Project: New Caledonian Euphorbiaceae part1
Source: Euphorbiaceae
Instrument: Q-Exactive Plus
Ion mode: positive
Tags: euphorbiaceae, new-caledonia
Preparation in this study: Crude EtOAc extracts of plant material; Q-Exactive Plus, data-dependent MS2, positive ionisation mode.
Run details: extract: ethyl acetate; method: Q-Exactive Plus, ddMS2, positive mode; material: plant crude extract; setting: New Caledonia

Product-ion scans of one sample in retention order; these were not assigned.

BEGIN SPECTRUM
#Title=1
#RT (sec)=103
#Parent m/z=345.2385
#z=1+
- 55.0548: 3
- 64.0421: 6
- 69.0703: 4
- 96.0812: 6
- 101.0600: 2
- 114.0915: 100
- 115.0756: 3
- 115.0949: 2
- 121.1013: 2
- 132.1019: 16
- 137.0594: 5
- 214.1440: 3
- 227.1752: 10
- 228.1592: 57
- 229.1625: 4
- 245.1858: 16
- 327.2275: 24
END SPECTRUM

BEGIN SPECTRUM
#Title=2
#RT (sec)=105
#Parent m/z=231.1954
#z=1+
- 55.0548: 14
- 64.0271: 13
- 64.0308: 33
- 69.0704: 23
- 81.0703: 59
- 83.0859: 48
- 85.0651: 37
- 93.0703: 27
- 95.0858: 92
- 107.0857: 55
- 109.1014: 56
- 121.1011: 86
- 123.1170: 25
- 125.0962: 15
- 135.1168: 22
- 137.1324: 16
- 165.1637: 21
- 177.1635: 100
END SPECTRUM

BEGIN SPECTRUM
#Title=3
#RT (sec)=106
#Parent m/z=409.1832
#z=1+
- 64.0967: 4
- 76.0461: 1
- 128.9957: 1
- 135.0074: 1
- 142.8847: 1
- 169.1009: 6
- 203.0525: 2
- 286.2251: 1
- 409.1826: 100
END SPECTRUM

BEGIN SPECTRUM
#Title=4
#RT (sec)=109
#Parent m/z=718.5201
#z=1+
- 63.8842: 13
- 299.7187: 1
- 419.9548: 1
- 526.9764: 1
- 718.5200: 100
END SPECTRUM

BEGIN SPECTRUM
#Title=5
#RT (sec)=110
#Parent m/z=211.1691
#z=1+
- 69.0704: 18
- 81.0703: 40
- 93.0702: 29
- 94.0653: 21
- 95.0859: 57
- 99.0808: 22
- 105.0701: 16
- 107.0857: 44
- 109.1013: 79
- 119.0606: 21
- 119.0856: 46
- 121.1014: 20
- 123.1174: 20
- 133.1010: 46
- 135.1168: 100
- 163.1479: 74
- 175.1478: 57
- 193.1586: 26
END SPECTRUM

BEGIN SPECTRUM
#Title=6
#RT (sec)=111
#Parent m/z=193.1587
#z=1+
- 69.0705: 9
- 81.0704: 9
- 93.0702: 10
- 95.0858: 20
- 105.0701: 11
- 107.0858: 13
- 109.1014: 18
- 119.0856: 46
- 121.1013: 8
- 123.0806: 6
- 133.1011: 53
- 135.1167: 37
- 137.0960: 11
- 147.1167: 14
- 149.1323: 9
- 175.1480: 100
- 176.1515: 7
- 193.1586: 26
END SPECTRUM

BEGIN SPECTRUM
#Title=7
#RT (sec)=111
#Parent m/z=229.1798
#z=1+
- 69.0704: 7
- 81.0702: 19
- 83.0858: 6
- 93.0700: 14
- 95.0857: 21
- 105.0702: 32
- 107.0858: 25
- 109.1013: 19
- 119.0857: 70
- 133.1012: 45
- 135.1169: 60
- 136.1202: 7
- 147.1165: 8
- 149.1325: 8
- 163.1479: 56
- 175.1480: 100
- 176.1513: 7
- 193.1596: 7
END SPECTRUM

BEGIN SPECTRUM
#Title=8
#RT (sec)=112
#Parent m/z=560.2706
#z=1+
- 81.0704: 5
- 95.0856: 9
- 97.0285: 3
- 107.0865: 4
- 109.1012: 5
- 119.0858: 17
- 125.0959: 5
- 127.0384: 5
- 133.1013: 20
- 137.0959: 9
- 153.0181: 100
- 171.0287: 9
- 175.1481: 50
- 193.1590: 5
- 550.3474: 4
END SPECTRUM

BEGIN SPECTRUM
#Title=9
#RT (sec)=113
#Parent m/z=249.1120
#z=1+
- 129.0699: 22
- 131.0856: 34
- 143.0854: 7
- 145.0645: 8
- 157.0649: 17
- 159.0804: 77
- 161.0959: 27
- 170.0723: 7
- 171.0801: 15
- 173.0594: 9
- 187.0752: 54
- 188.9252: 8
- 189.0911: 31
- 199.0751: 10
- 204.0782: 38
- 216.0775: 12
- 231.1015: 21
- 249.1120: 100
END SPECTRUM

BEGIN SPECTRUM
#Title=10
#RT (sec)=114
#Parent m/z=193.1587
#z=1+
- 64.0961: 10
- 69.0704: 15
- 93.0702: 10
- 95.0858: 24
- 105.0700: 20
- 107.0855: 18
- 109.0650: 16
- 109.1013: 25
- 119.0855: 52
- 121.1011: 12
- 123.0805: 10
- 133.0283: 11
- 133.1010: 66
- 135.1167: 32
- 137.0958: 15
- 147.1165: 18
- 175.1479: 100
- 193.1587: 47
END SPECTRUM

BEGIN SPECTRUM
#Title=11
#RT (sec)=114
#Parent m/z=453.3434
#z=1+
- 64.0525: 12
- 69.0703: 7
- 96.0811: 30
- 113.1076: 16
- 114.0914: 100
- 153.0182: 6
- 209.1646: 96
- 210.1685: 7
- 226.1912: 33
- 227.1754: 16
- 228.1591: 32
- 322.2483: 79
- 323.2534: 9
- 339.2747: 11
- 340.2574: 11
- 435.3324: 38
- 436.3348: 6
- 453.3432: 55
END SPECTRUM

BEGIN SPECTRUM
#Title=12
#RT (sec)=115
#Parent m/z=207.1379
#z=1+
- 81.0702: 10
- 85.0288: 100
- 105.0700: 7
- 107.0857: 8
- 109.1013: 23
- 119.0492: 7
- 119.0857: 9
- 121.1011: 12
- 123.1168: 82
- 125.0597: 12
- 145.1010: 6
- 147.0806: 6
- 147.1166: 12
- 149.0958: 22
- 151.0750: 6
- 184.9690: 9
- 189.1272: 12
- 207.1376: 33
END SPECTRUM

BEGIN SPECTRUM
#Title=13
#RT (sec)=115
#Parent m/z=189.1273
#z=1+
- 64.9613: 6
- 69.0340: 7
- 105.0699: 6
- 119.0856: 15
- 131.0853: 6
- 133.1006: 6
- 143.0853: 6
- 144.9469: 5
- 145.1010: 21
- 147.0803: 9
- 147.1166: 30
- 156.0931: 33
- 159.1167: 14
- 161.1322: 4
- 171.1166: 78
- 172.1197: 6
- 174.1036: 10
- 189.1272: 100
END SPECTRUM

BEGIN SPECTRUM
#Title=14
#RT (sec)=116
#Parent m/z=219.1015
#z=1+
- 64.0552: 9
- 64.0590: 16
- 129.0700: 12
- 131.0855: 28
- 134.9562: 14
- 141.0698: 12
- 150.9511: 12
- 157.0644: 17
- 159.0803: 29
- 169.0642: 14
- 174.0672: 44
- 175.0738: 11
- 186.0671: 10
- 189.0907: 100
- 190.0939: 9
- 192.9619: 24
- 201.0906: 40
- 219.1009: 43
END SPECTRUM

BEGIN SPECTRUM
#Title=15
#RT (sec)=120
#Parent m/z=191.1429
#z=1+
- 61.0112: 23
- 81.0701: 14
- 93.0701: 14
- 95.0858: 23
- 105.0701: 23
- 107.0857: 45
- 109.1012: 14
- 121.1013: 34
- 131.0856: 53
- 133.1011: 90
- 135.0802: 22
- 145.1009: 29
- 147.1167: 21
- 149.0958: 25
- 149.1321: 23
- 150.9509: 19
- 173.1324: 80
- 191.1426: 100
END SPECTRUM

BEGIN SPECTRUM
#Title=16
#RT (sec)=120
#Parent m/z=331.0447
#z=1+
- 253.0131: 2
- 271.0230: 14
- 299.0182: 100
- 300.0221: 9
- 315.0863: 5
- 316.0208: 53
- 317.0248: 5
- 331.0443: 55
END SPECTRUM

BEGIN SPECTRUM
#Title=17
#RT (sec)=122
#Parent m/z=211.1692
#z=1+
- 55.0550: 18
- 69.0705: 58
- 71.0497: 23
- 81.0703: 28
- 83.0861: 17
- 95.0860: 52
- 109.1014: 94
- 121.1014: 17
- 123.1170: 34
- 133.1013: 19
- 135.1169: 30
- 139.1117: 45
- 151.1480: 20
- 165.1638: 37
- 167.1430: 100
- 175.1482: 26
- 193.1585: 68
- 211.1693: 94
END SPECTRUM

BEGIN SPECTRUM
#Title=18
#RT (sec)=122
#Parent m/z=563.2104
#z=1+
- 50.9813: 2
- 89.0600: 15
- 148.9739: 2
- 159.0968: 2
- 355.0638: 48
- 563.2103: 100
END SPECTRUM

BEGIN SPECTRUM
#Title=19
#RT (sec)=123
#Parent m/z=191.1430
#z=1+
- 69.0341: 12
- 69.0705: 5
- 83.0496: 12
- 107.0858: 17
- 119.0856: 3
- 121.0649: 3
- 121.1013: 9
- 131.0857: 6
- 133.1013: 8
- 135.0804: 11
- 145.1012: 4
- 147.1167: 5
- 149.0963: 3
- 149.1325: 4
- 158.1090: 5
- 173.1324: 14
- 176.1198: 3
- 191.1430: 100
END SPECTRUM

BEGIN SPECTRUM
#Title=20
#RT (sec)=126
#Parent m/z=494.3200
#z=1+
- 64.0306: 11
- 64.0345: 6
- 210.7740: 1
- 494.3200: 100
END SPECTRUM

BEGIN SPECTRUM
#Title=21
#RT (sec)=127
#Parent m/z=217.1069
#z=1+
- 55.0549: 12
- 83.0496: 19
- 83.0859: 3
- 85.0652: 4
- 87.0444: 5
- 89.0238: 5
- 89.0601: 8
- 101.0600: 14
- 111.0442: 63
- 112.0473: 3
- 127.0753: 8
- 129.0545: 7
- 155.0701: 100
- 156.0733: 6
- 157.0107: 4
- 173.0807: 41
- 174.0844: 3
- 217.1067: 20
END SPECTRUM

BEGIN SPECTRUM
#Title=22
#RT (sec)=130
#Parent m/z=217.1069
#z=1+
- 55.0548: 12
- 61.0111: 5
- 83.0495: 19
- 85.0655: 4
- 87.0446: 6
- 89.0238: 6
- 89.0600: 7
- 101.0599: 15
- 111.0442: 59
- 127.0751: 9
- 129.0547: 8
- 139.0002: 2
- 155.0700: 100
- 156.0734: 6
- 157.0108: 44
- 173.0805: 36
- 174.9845: 2
- 217.1059: 28
END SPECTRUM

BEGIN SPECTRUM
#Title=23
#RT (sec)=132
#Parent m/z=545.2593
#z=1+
- 85.0289: 4
- 97.0291: 3
- 107.0487: 2
- 127.0387: 13
- 153.0180: 100
- 154.0213: 3
- 157.8603: 2
- 167.9508: 2
- 171.0287: 16
- 175.1485: 2
- 177.1637: 11
- 317.0710: 2
END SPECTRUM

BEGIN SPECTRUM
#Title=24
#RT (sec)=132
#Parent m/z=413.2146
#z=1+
- 113.1075: 1
- 114.0914: 32
- 132.1020: 1
- 203.0521: 13
- 209.1647: 1
- 227.1754: 3
- 228.1593: 8
- 233.1511: 1
- 245.1857: 3
- 341.2444: 3
- 413.2137: 100
END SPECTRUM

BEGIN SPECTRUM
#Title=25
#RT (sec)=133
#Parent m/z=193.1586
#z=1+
- 67.0548: 16
- 81.0704: 22
- 85.0653: 17
- 93.0701: 17
- 95.0858: 20
- 99.0807: 13
- 105.0700: 10
- 107.0857: 20
- 109.1013: 70
- 119.0856: 26
- 125.0960: 8
- 133.0281: 13
- 133.1011: 28
- 135.1167: 32
- 137.0959: 77
- 147.1168: 8
- 175.1481: 28
- 193.1586: 100
END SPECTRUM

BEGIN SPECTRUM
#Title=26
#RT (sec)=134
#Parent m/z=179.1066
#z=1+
- 59.0499: 3
- 91.0546: 4
- 93.0702: 13
- 105.0702: 11
- 107.0858: 31
- 109.1012: 3
- 113.9638: 2
- 119.0857: 5
- 121.0649: 5
- 123.1168: 3
- 133.1012: 54
- 134.1043: 3
- 134.9560: 6
- 135.1167: 3
- 137.0600: 3
- 137.0959: 3
- 161.0960: 29
- 179.1066: 100
END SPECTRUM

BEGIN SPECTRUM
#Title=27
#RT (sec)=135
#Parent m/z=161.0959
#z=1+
- 55.0548: 2
- 91.0546: 11
- 93.0701: 3
- 105.0701: 52
- 118.0652: 3
- 119.0856: 9
- 131.0855: 6
- 133.0654: 2
- 133.1011: 100
- 134.1043: 5
- 143.0854: 3
- 146.0726: 3
- 161.0960: 40
END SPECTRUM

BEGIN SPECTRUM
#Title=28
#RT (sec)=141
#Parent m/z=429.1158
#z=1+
- 70.9114: 2
- 72.9105: 2
- 114.0914: 26
- 115.0951: 2
- 162.0288: 4
- 163.0363: 2
- 165.0561: 2
- 228.1587: 2
- 232.0703: 3
- 279.0658: 4
- 289.0689: 6
- 360.1693: 2
- 399.1061: 2
- 429.1159: 100
END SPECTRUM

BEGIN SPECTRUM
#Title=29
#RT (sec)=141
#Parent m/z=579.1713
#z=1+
- 58.9748: 2
- 71.0498: 23
- 85.0289: 33
- 129.0546: 3
- 267.0651: 14
- 271.0599: 100
- 272.0620: 4
- 297.0756: 10
- 321.0750: 5
- 345.0709: 3
- 363.0869: 3
END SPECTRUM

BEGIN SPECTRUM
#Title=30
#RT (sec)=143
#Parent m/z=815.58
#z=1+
- 64.0785: 8
- 196.9492: 1
- 602.5092: 1
- 661.0510: 1
- 815.5809: 100
END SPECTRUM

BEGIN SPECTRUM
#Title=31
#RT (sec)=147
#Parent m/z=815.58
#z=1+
- 148.0673: 1
- 335.9834: 1
- 425.0720: 1
- 636.3417: 1
- 702.3229: 1
- 815.5804: 100
END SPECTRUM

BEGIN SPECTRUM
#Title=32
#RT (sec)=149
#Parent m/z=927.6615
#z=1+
- 64.4493: 2
- 927.6611: 100
END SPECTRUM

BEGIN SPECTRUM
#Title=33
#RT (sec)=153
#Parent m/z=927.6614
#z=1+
- 64.4516: 4
- 927.6616: 100
END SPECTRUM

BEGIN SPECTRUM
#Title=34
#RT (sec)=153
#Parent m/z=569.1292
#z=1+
- 153.0181: 82
- 267.0650: 34
- 268.0706: 5
- 279.0650: 18
- 295.0600: 3
- 297.0755: 100
- 298.0788: 9
- 307.0962: 5
- 309.0756: 3
- 317.0811: 3
- 321.0754: 21
- 327.0864: 3
- 335.0905: 6
- 345.0751: 4
- 351.0863: 9
- 363.0859: 12
- 381.0965: 16
- 399.1075: 14
END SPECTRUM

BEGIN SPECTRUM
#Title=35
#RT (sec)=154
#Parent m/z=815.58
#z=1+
- 61.0280: 1
- 65.0414: 1
- 93.9090: 1
- 108.8790: 1
- 179.1664: 1
- 331.3380: 1
- 357.4114: 1
- 545.1016: 1
- 708.3508: 1
- 815.5800: 100
END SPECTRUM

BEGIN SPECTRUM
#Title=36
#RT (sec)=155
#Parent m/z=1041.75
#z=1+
- 1040.7450: 89
- 1041.7473: 100
END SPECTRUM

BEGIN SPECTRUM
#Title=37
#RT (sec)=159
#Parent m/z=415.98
- 96.0810: 5
- 114.0914: 47
- 115.0947: 3
- 209.1644: 5
- 228.1589: 5
- 255.0647: 6
- 267.0647: 100
- 279.0648: 8
- 293.0448: 3
- 293.0799: 20
- 297.0753: 81
- 307.0958: 21
- 317.0803: 5
- 321.0752: 34
- 333.0752: 19
- 335.0907: 4
- 345.0753: 17
- 363.0856: 13
END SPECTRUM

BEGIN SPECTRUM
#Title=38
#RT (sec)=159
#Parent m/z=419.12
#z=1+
- 267.0648: 39
- 268.0682: 100
- 269.0707: 21
- 280.0681: 8
- 293.0792: 6
- 294.0833: 23
- 297.0753: 25
- 298.0787: 83
- 299.0812: 19
- 308.0993: 24
- 318.0837: 6
- 321.0750: 6
- 322.0787: 38
- 323.0811: 9
- 334.0786: 21
- 335.0815: 6
- 346.0786: 18
- 364.0891: 15
END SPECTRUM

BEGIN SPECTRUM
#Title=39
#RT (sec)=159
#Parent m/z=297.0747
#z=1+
- 105.0336: 1
- 167.0336: 1
- 195.0282: 1
- 213.0544: 1
- 223.0751: 1
- 251.0698: 14
- 252.0733: 1
- 254.0571: 2
- 267.0647: 2
- 268.0725: 7
- 269.0786: 2
- 279.0648: 11
- 280.0680: 1
- 297.0753: 100
END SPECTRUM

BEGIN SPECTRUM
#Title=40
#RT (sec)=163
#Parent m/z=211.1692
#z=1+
- 57.0341: 5
- 71.0497: 52
- 79.0546: 4
- 81.0702: 14
- 93.0702: 11
- 95.0858: 17
- 99.0443: 11
- 105.0703: 31
- 107.0857: 100
- 109.1014: 11
- 119.0856: 10
- 121.1010: 4
- 123.1167: 9
- 125.0962: 14
- 133.1010: 14
- 135.1166: 32
- 175.1479: 23
- 193.1589: 9
END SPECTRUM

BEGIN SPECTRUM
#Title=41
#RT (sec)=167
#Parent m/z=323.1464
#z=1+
- 96.0812: 4
- 107.0851: 3
- 114.0913: 11
- 171.8327: 3
- 245.0084: 4
- 323.1459: 100
END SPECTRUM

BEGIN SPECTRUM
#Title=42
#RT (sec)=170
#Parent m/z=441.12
- 69.0706: 3
- 79.9665: 2
- 96.0810: 5
- 114.0914: 100
- 115.0949: 4
- 185.0417: 20
- 209.1642: 12
- 227.1728: 3
- 228.1592: 14
- 277.0480: 3
- 279.0623: 25
- 322.2480: 3
- 337.0518: 2
- 341.2408: 4
- 441.1140: 12
END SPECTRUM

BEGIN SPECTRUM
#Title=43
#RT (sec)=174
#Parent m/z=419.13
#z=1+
- 85.0289: 4
- 131.0490: 4
- 153.0178: 3
- 195.0286: 8
- 219.0283: 3
- 231.0281: 3
- 255.0649: 54
- 256.0683: 100
- 257.0718: 30
- 269.0808: 4
END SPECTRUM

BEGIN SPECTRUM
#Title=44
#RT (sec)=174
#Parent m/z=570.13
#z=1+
- 153.0182: 14
- 255.0651: 100
- 256.0684: 28
END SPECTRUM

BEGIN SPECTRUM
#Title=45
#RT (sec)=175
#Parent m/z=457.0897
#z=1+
- 52.0354: 6
- 65.9032: 27
- 93.9843: 7
- 114.0915: 100
- 209.1612: 6
- 299.0606: 6
- 313.0393: 12
- 331.0472: 63
- 349.0605: 8
END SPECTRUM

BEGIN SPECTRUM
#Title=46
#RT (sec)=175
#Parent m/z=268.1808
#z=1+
- 74.0970: 100
- 75.1003: 2
- 165.0186: 3
- 175.1230: 12
- 195.0917: 47
- 196.0944: 3
- 268.1808: 14
END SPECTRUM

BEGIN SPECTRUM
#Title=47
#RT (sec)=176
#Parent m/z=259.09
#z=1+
- 91.0543: 4
- 103.0545: 7
- 104.0576: 5
- 107.0490: 4
- 131.0488: 62
- 132.0522: 82
- 133.0548: 8
- 152.0420: 5
- 153.0177: 100
- 154.0210: 97
- 155.0224: 22
- 171.0282: 4
- 172.0319: 4
- 174.0628: 5
- 192.0727: 4
- 207.8752: 5
- 216.0728: 5
- 225.8858: 5
END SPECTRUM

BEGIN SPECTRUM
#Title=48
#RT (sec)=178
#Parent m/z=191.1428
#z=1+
- 67.0547: 14
- 71.0496: 29
- 85.0650: 13
- 97.0651: 11
- 105.0700: 21
- 107.0856: 63
- 109.1012: 75
- 121.0647: 11
- 121.1011: 54
- 123.0802: 18
- 131.0853: 38
- 133.1010: 36
- 135.0802: 37
- 145.1009: 13
- 147.1165: 27
- 149.1321: 19
- 173.1321: 49
- 191.1426: 100
END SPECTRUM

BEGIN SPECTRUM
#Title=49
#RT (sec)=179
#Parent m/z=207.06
- 91.0544: 44
- 115.9638: 9
- 119.0491: 100
- 119.0855: 4
- 120.0527: 7
- 147.0437: 94
- 147.1166: 3
- 148.0471: 3
- 149.0955: 3
- 157.0390: 14
- 161.1319: 3
- 164.0458: 3
- 174.9847: 6
- 175.0387: 87
- 176.0419: 7
- 179.0701: 14
- 184.9689: 32
- 192.0412: 16
END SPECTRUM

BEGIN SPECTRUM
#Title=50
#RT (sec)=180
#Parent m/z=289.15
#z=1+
- 92.0496: 2
- 94.0653: 10
- 195.0913: 100
- 196.0947: 21
- 289.1521: 21
END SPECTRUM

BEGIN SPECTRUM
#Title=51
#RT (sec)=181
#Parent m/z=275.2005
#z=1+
- 67.0547: 30
- 69.0703: 24
- 79.0546: 23
- 81.0702: 41
- 91.0543: 35
- 93.0700: 36
- 95.0857: 40
- 105.0701: 91
- 107.0856: 40
- 119.0856: 66
- 121.1009: 26
- 131.0855: 22
- 133.1009: 78
- 135.1165: 23
- 145.1011: 23
- 147.1164: 67
- 161.1322: 22
- 275.1999: 100
END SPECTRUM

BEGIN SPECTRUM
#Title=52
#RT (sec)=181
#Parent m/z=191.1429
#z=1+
- 61.0111: 10
- 71.0496: 17
- 105.0699: 18
- 105.9629: 11
- 107.0856: 39
- 109.1012: 47
- 119.0857: 14
- 121.1011: 27
- 123.0803: 10
- 131.0854: 33
- 133.1011: 27
- 135.0801: 33
- 147.1162: 16
- 149.0958: 13
- 150.9505: 10
- 158.1085: 11
- 173.1323: 39
- 191.1425: 100
END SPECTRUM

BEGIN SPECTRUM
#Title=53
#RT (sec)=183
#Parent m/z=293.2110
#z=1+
- 67.0548: 25
- 69.0704: 14
- 79.0546: 17
- 81.0702: 100
- 83.0856: 15
- 93.0703: 28
- 95.0495: 24
- 95.0859: 24
- 105.0701: 23
- 107.0498: 15
- 107.0856: 23
- 109.0652: 21
- 109.1012: 29
- 119.0854: 24
- 121.1009: 19
- 133.1008: 24
- 145.1012: 15
- 275.2015: 15
END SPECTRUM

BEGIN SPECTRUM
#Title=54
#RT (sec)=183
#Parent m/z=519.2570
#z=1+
- 64.0212: 9
- 114.0915: 10
- 357.2030: 100
- 358.2065: 14
- 519.2537: 12
END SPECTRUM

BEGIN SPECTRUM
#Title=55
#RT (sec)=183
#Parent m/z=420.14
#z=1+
- 131.0489: 21
- 132.0521: 2
- 153.0179: 24
- 154.0212: 2
- 257.0803: 100
- 258.0837: 33
- 259.0863: 2
END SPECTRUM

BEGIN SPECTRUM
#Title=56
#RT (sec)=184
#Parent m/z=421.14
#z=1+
- 114.0915: 5
- 131.0490: 15
- 132.0524: 11
- 153.0179: 22
- 154.0212: 10
- 257.0805: 47
- 258.0839: 100
- 259.0860: 21
END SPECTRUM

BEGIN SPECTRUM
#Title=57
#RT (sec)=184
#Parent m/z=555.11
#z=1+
- 96.0811: 3
- 114.0912: 8
- 246.8243: 4
- 252.2342: 4
- 311.0009: 8
- 316.9597: 4
- 329.0101: 100
- 330.0120: 13
- 347.0206: 69
- 348.0247: 4
- 352.0265: 43
- 371.0203: 6
- 383.0177: 4
- 393.2253: 6
- 407.0211: 16
- 438.6639: 4
END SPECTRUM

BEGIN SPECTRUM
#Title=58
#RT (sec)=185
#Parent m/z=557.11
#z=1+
- 114.0917: 23
- 164.7947: 6
- 285.0069: 7
- 303.0157: 8
- 329.0094: 7
- 330.0121: 13
- 331.0115: 40
- 349.0210: 100
- 354.0241: 9
- 409.0209: 6
- 462.8852: 7
END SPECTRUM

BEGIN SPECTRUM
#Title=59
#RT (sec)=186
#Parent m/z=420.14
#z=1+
- 114.0914: 7
- 131.0490: 17
- 153.0179: 26
- 257.0803: 100
- 258.0838: 31
END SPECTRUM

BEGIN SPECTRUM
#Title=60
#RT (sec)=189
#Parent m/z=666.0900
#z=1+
- 114.0916: 5
- 131.0490: 73
- 153.0180: 7
- 195.8735: 4
- 293.0456: 5
- 301.7884: 4
- 311.0001: 5
- 329.0111: 28
- 332.9684: 19
- 346.0135: 6
- 347.0204: 19
- 350.0229: 17
- 351.0266: 7
- 358.9480: 33
- 407.0179: 5
- 462.0029: 100
- 463.0070: 73
- 464.0104: 5
END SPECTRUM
